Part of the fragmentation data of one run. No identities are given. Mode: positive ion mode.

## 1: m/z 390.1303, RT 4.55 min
{"mz": [67.056,81.072,88.000,93.073,95.052,95.089,97.068,107.052,107.089,109.068,111.048,111.886,113.062,117.071,119.053,123.048,123.084,130.045,133.032,135.048,137.064,147.048,148.056,149.064,151.044,161.028,179.039,189.023,191.039,194.133,207.035,209.051,219.035,254.068,343.092,373.103],
 "relInt": [5,9,4,5,13,5,4,11,4,8,4,4,4,3,6,22,4,9,8,7,17,19,28,8,9,11,10,4,4,3,38,14,11,4,24,100]}

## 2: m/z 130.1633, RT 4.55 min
{"mz": [57.072,67.056,71.931,74.026,74.099,78.001,84.047,84.083,85.068,86.099,87.007,88.115,89.943,90.031,113.967,130.163],
 "relInt": [8,2,3,14,11,3,4,6,2,2,16,57,4,2,2,100]}

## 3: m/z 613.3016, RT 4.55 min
{"mz": [81.072,91.057,93.073,95.088,105.073,107.089,109.105,119.089,121.104,126.026,131.089,133.105,143.090,145.105,147.121,157.106,159.122,171.122,183.122,185.138,187.154,199.154,208.070,209.139,211.154,213.170,227.151,227.186,241.203,319.251,337.262,462.215,462.281,480.292,498.302,516.315],
 "relInt": [12,6,9,12,8,9,6,12,8,65,7,6,8,9,9,12,17,7,8,10,5,13,11,20,8,13,17,9,6,16,36,5,100,70,41,18]}

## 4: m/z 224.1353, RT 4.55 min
{"mz": [53.040,58.067,60.083,72.939,77.041,79.057,91.057,93.073,95.052,97.972,103.057,105.048,113.967,119.053,121.069,141.963,155.980,159.974,165.060,200.978,224.135],
 "relInt": [3,15,10,2,3,23,17,75,4,2,3,4,6,7,21,3,2,2,41,3,100]}

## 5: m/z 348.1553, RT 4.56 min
{"mz": [79.056,93.073,95.088,97.068,107.052,109.068,111.047,113.064,123.048,123.084,129.907,131.053,145.069,169.091,173.065,179.091,193.107,196.926,197.101,207.087,210.074,221.103,223.082,225.098,239.113,249.098,267.109,277.094,285.120,295.105,313.116,313.176],
 "relInt": [1,1,1,1,5,3,1,1,4,2,1,1,2,3,2,2,2,1,2,6,4,13,1,13,1,19,36,4,2,100,15,1]}

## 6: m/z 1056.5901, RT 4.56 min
{"mz": [70.067,72.083,86.099,102.058,124.117,127.090,138.059,144.814,155.086,159.081,165.185,256.136,284.132,369.223,397.219,468.900,475.148,843.460],
 "relInt": [100,21,21,13,4,25,5,4,67,5,5,9,39,5,11,4,4,12]}

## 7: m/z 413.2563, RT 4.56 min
{"mz": [83.088,97.031,98.103,107.052,120.084,122.100,125.027,153.023,164.112,165.024,167.972,179.121,182.123,247.188,271.067,277.042,307.211,389.812,413.254],
 "relInt": [6,17,5,36,8,83,25,13,15,12,6,7,100,24,13,15,81,7,28]}

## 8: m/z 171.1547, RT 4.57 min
{"mz": [55.056,68.917,69.072,72.047,79.057,83.088,89.074,89.942,93.073,107.089,107.953,111.084,117.108,125.100,130.970,134.163,136.058,148.981,153.096,171.154],
 "relInt": [35,3,9,94,4,31,83,17,11,7,7,25,3,13,13,3,5,21,7,100]}

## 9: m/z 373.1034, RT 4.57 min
{"mz": [68.999,77.041,81.072,91.057,95.052,102.049,105.037,107.052,119.053,120.024,121.068,123.048,130.045,133.032,135.048,136.056,137.064,147.012,147.048,148.019,148.056,149.028,149.064,151.043,161.028,163.044,165.059,167.075,179.039,189.023,191.040,207.035,209.051,219.035,343.091,373.102],
 "relInt": [6,3,6,4,17,4,3,11,6,3,6,35,8,15,9,7,17,3,18,3,42,6,19,11,22,8,3,3,19,3,3,50,24,14,45,100]}

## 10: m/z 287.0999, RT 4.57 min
{"mz": [67.020,91.057,93.073,95.088,97.068,99.047,119.053,121.069,123.048,147.049,167.039,183.915,251.138,287.100],
 "relInt": [6,10,6,5,7,4,18,5,5,52,100,4,4,89]}

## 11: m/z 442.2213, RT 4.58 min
{"mz": [69.036,85.031,91.057,97.031,119.053,147.048,165.060,291.095,309.106],
 "relInt": [2,1,3,4,11,100,2,1,18]}

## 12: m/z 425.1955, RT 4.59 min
{"mz": [67.056,85.031,86.099,91.057,93.072,97.031,97.068,119.053,119.061,123.048,124.051,147.048,165.060,233.095,291.097,309.105,318.043,394.961],
 "relInt": [1,1,1,5,1,5,1,11,2,33,9,100,3,1,1,10,1,1]}

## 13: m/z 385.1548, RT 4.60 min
{"mz": [96.084,120.084,121.092,124.080,136.116,138.096,162.096,180.107,303.179],
 "relInt": [2,6,2,25,2,6,3,100,37]}

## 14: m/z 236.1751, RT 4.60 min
{"mz": [56.051,86.099,87.103,104.074,105.076,133.108,171.125,236.172],
 "relInt": [33,47,26,100,15,14,13,37]}

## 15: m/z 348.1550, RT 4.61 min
{"mz": [62.962,67.056,69.072,79.057,81.072,85.031,97.068,99.047,101.063,107.052,109.068,109.105,115.079,123.048,125.101,131.053,136.066,136.075,145.069,169.091,173.065,179.091,197.102,207.087,210.074,221.103,225.097,242.111,249.099,267.109,277.094,285.122,295.105,313.116,314.746],
 "relInt": [1,2,1,2,2,1,3,2,1,8,2,1,1,2,1,2,7,1,2,2,5,3,2,4,2,11,11,3,19,35,4,2,100,17,2]}

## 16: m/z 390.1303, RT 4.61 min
{"mz": [68.999,77.041,79.057,81.072,91.057,95.052,102.049,107.052,107.088,109.068,119.053,121.069,123.048,130.045,133.032,135.048,136.056,137.064,147.012,147.048,148.020,148.056,149.028,149.064,151.044,161.028,163.043,167.076,179.039,189.024,191.040,207.035,209.051,219.035,343.091,373.103],
 "relInt": [2,2,2,4,3,10,2,7,1,1,4,4,18,5,6,5,4,10,1,8,2,19,3,13,7,10,4,2,12,3,1,33,13,7,16,100]}

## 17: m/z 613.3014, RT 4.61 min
{"mz": [55.056,81.072,83.088,93.073,95.088,105.073,107.089,109.104,119.089,121.105,126.026,131.090,133.105,135.121,143.090,145.106,147.121,157.106,159.122,171.122,173.137,183.123,185.138,199.154,208.070,209.139,213.169,227.149,227.186,241.203,319.252,337.262,462.281,480.291,498.302,516.315],
 "relInt": [6,10,5,10,11,12,9,8,11,5,76,7,5,5,7,10,7,11,10,8,5,5,9,12,11,21,12,15,9,6,19,29,100,53,44,17]}

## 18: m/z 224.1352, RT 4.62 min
{"mz": [56.944,58.067,59.051,60.083,71.051,73.067,77.041,79.057,91.057,93.073,95.052,103.057,105.048,113.967,119.053,121.068,126.026,131.111,141.963,155.979,159.974,165.060,199.862,200.978,224.135],
 "relInt": [1,13,9,8,4,24,2,24,19,69,4,4,4,5,7,22,5,4,3,3,2,41,2,2,100]}

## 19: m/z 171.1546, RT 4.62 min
{"mz": [55.056,56.929,69.072,72.047,81.072,83.088,89.074,89.943,93.073,97.104,107.089,107.953,109.069,111.048,111.084,125.100,130.970,144.868,148.982,171.154],
 "relInt": [29,3,6,100,4,33,98,14,10,6,7,7,4,3,20,16,10,3,18,95]}

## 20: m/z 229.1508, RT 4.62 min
{"mz": [55.020,55.056,57.072,67.056,69.072,71.051,79.056,81.072,83.052,83.088,91.057,93.073,95.052,95.088,97.068,101.063,105.073,107.089,109.068,109.104,113.063,119.089,121.105,123.084,123.120,129.074,131.090,133.105,147.121,151.116,157.106,165.132,175.117,193.128,211.139,229.150],
 "relInt": [6,8,3,26,12,4,10,49,5,7,25,10,5,8,13,4,23,13,7,4,7,28,17,3,27,7,5,9,79,4,16,40,23,13,5,100]}

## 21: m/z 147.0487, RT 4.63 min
{"mz": [58.023,64.929,65.041,91.057,105.073,119.053,119.089,123.968,147.049],
 "relInt": [3,25,4,67,8,100,12,64,80]}

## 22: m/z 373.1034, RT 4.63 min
{"mz": [68.999,79.057,81.072,91.057,95.052,102.049,107.052,109.068,119.053,121.068,123.048,130.045,133.032,135.048,136.056,137.064,147.012,147.048,148.020,148.056,149.028,149.064,151.043,151.080,152.083,161.028,163.044,165.060,167.075,179.039,194.027,207.035,209.051,219.035,343.091,373.102],
 "relInt": [6,3,5,5,14,4,10,3,6,5,30,8,14,7,6,13,4,17,4,34,5,19,10,13,3,15,7,3,4,20,4,47,21,14,40,100]}

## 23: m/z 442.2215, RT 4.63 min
{"mz": [69.036,85.031,91.057,97.031,107.052,119.053,147.048,165.059,307.201,309.106],
 "relInt": [2,1,2,5,1,10,100,2,1,22]}

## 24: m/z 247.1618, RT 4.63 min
{"mz": [55.020,55.056,57.035,67.056,69.072,71.051,79.057,81.072,83.052,83.088,85.067,91.057,93.073,95.052,95.089,97.068,98.987,105.073,107.089,109.068,113.063,119.089,121.105,123.084,123.120,129.074,131.089,133.105,147.121,149.101,157.106,165.132,175.117,193.128,211.139,229.150],
 "relInt": [5,5,3,12,9,2,9,37,3,4,4,18,8,4,8,9,4,20,8,9,3,17,11,3,15,6,4,5,61,3,17,26,20,14,5,100]}

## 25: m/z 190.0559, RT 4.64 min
{"mz": [101.950,116.053,118.949,121.969,144.049,152.160,162.060,190.055],
 "relInt": [1,12,1,2,16,1,100,62]}

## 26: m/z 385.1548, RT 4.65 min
{"mz": [79.057,81.072,95.088,96.084,106.068,110.100,120.084,121.092,124.079,134.100,136.116,138.095,162.096,180.107,303.144,303.179],
 "relInt": [1,1,1,3,1,2,6,3,25,2,2,8,2,100,2,36]}

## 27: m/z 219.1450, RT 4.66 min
{"mz": [55.056,79.056,91.057,93.072,105.073,107.053,109.068,121.068,121.105,131.089,133.105,135.048,135.085,148.002,149.064,149.101,159.085,163.080,164.088,177.096,191.113,203.149,219.145],
 "relInt": [4,2,4,3,3,8,3,19,2,4,3,12,6,2,15,7,5,14,35,100,7,3,77]}

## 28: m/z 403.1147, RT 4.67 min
{"mz": [79.057,91.057,95.052,103.057,105.037,107.052,118.045,119.053,120.084,123.048,131.052,133.032,135.048,146.041,147.049,149.028,149.064,151.044,153.059,161.028,161.064,163.044,165.059,166.068,177.060,178.068,179.039,179.075,207.035,209.050,221.051,263.062,290.233,319.270,353.075,403.114],
 "relInt": [4,9,11,4,5,7,8,8,3,12,4,10,9,25,33,5,3,5,6,7,6,14,4,6,10,19,17,6,24,29,4,4,3,3,12,100]}

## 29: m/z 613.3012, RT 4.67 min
{"mz": [81.072,91.057,93.073,95.088,105.073,107.089,108.015,109.105,119.089,121.105,126.026,131.089,133.105,143.090,145.105,147.121,157.106,159.122,169.106,171.122,183.123,185.138,199.154,208.070,209.139,211.155,213.170,225.170,227.150,227.186,319.251,337.263,462.281,480.292,498.303,516.313],
 "relInt": [8,5,7,7,7,9,5,5,8,5,65,5,7,5,8,7,12,13,5,7,6,11,10,10,23,6,9,6,16,7,16,36,100,49,45,19]}

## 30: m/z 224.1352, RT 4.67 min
{"mz": [53.041,56.944,58.067,59.051,60.083,71.051,72.939,73.067,77.041,79.057,91.057,93.073,95.052,99.047,103.057,105.048,113.967,119.053,121.068,126.026,131.979,141.962,155.980,159.974,165.060,224.135],
 "relInt": [2,2,14,2,9,4,1,16,2,20,14,62,4,3,2,3,5,8,24,6,2,2,3,2,34,100]}

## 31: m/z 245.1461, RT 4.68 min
{"mz": [55.020,55.056,57.035,67.056,69.072,71.051,79.057,81.072,83.088,85.067,86.099,89.026,91.057,93.073,95.088,97.068,107.053,107.089,109.068,111.120,119.089,121.069,121.105,122.108,131.090,135.121,139.079,139.116,145.106,163.117,167.111,169.091,181.128,185.123,227.134,245.146],
 "relInt": [7,7,4,16,17,7,33,23,4,4,5,7,15,38,11,7,7,13,8,9,5,5,70,9,8,14,4,26,14,30,5,5,11,9,25,100]}

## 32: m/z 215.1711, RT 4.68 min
{"mz": [55.056,57.035,57.072,67.056,69.072,71.051,74.099,79.057,81.072,82.033,83.052,83.088,85.067,91.057,93.073,95.088,97.068,97.104,98.993,99.083,105.073,107.089,109.068,109.104,111.084,113.100,119.089,121.105,123.084,133.105,135.121,137.100,137.136,161.137,179.148,197.159],
 "relInt": [27,4,4,27,24,16,4,13,81,4,6,27,21,17,13,100,17,8,4,9,16,9,8,12,4,4,35,15,11,29,15,4,14,63,45,15]}

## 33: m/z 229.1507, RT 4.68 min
{"mz": [55.020,55.056,67.056,69.072,79.057,81.072,83.052,83.088,85.067,91.057,93.073,95.052,95.088,97.068,99.083,105.073,107.089,109.068,109.104,113.063,119.089,121.105,123.084,123.120,129.074,131.090,133.105,147.121,149.100,157.106,165.132,175.117,193.128,211.139,212.171,229.150],
 "relInt": [7,5,17,8,10,43,4,5,4,19,8,3,8,11,3,24,8,10,5,3,24,14,3,20,6,5,8,74,3,16,33,21,11,4,3,100]}

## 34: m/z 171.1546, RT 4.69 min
{"mz": [55.056,63.967,69.072,72.047,79.057,83.088,89.074,89.943,93.073,99.048,100.115,107.089,107.954,111.084,125.100,130.970,148.981,153.096,167.944,171.154],
 "relInt": [31,3,4,100,3,36,85,13,7,4,4,5,8,17,14,8,22,6,3,99]}

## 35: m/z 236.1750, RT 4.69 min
{"mz": [56.051,68.981,86.099,87.097,87.102,94.041,104.074,105.076,121.072,130.882,133.108,135.088,159.069,171.125,236.173],
 "relInt": [26,5,39,5,24,4,100,21,6,5,17,7,6,9,35]}

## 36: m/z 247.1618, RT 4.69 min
{"mz": [55.020,55.056,67.056,69.072,79.057,81.072,83.051,83.088,91.057,93.073,95.052,95.088,97.068,98.987,99.083,105.073,107.089,109.068,109.104,119.089,121.105,123.084,123.121,127.079,129.074,131.090,133.105,147.121,149.101,157.106,165.133,170.095,175.117,193.128,211.140,229.150],
 "relInt": [3,4,11,6,7,28,2,3,12,7,2,4,6,5,2,15,6,6,2,14,9,2,12,2,5,3,5,48,3,11,20,2,14,12,6,100]}

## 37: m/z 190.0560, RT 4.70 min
{"mz": [79.027,116.053,137.064,144.049,162.060,190.056],
 "relInt": [1,11,2,13,100,63]}

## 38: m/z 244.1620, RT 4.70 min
{"mz": [69.072,81.072,92.022,93.073,95.088,99.047,107.089,109.068,111.084,113.063,121.105,122.017,123.084,139.115,148.046,149.101,163.117,167.112,169.090,185.122,191.112,209.123,227.135],
 "relInt": [10,8,7,22,11,19,20,24,16,11,79,7,66,13,7,36,7,100,10,13,10,20,19]}

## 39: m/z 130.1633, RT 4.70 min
{"mz": [57.072,70.067,74.026,74.099,78.001,84.047,84.083,85.067,86.099,87.007,88.115,89.943,113.967,130.163],
 "relInt": [8,2,12,9,4,2,5,2,3,15,43,3,2,100]}

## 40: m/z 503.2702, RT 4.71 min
{"mz": [79.057,94.068,107.052,120.084,134.101,136.080,138.096,154.091,166.092,179.099,196.118,198.098,199.105,200.113,212.113,226.129,254.125,257.113,260.135,272.136,366.181,397.224,503.269],
 "relInt": [2,2,21,2,2,2,24,5,2,2,1,1,1,3,4,1,7,2,5,100,20,3,11]}

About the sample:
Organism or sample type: Mus musculus
MS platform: Q Exactive
Study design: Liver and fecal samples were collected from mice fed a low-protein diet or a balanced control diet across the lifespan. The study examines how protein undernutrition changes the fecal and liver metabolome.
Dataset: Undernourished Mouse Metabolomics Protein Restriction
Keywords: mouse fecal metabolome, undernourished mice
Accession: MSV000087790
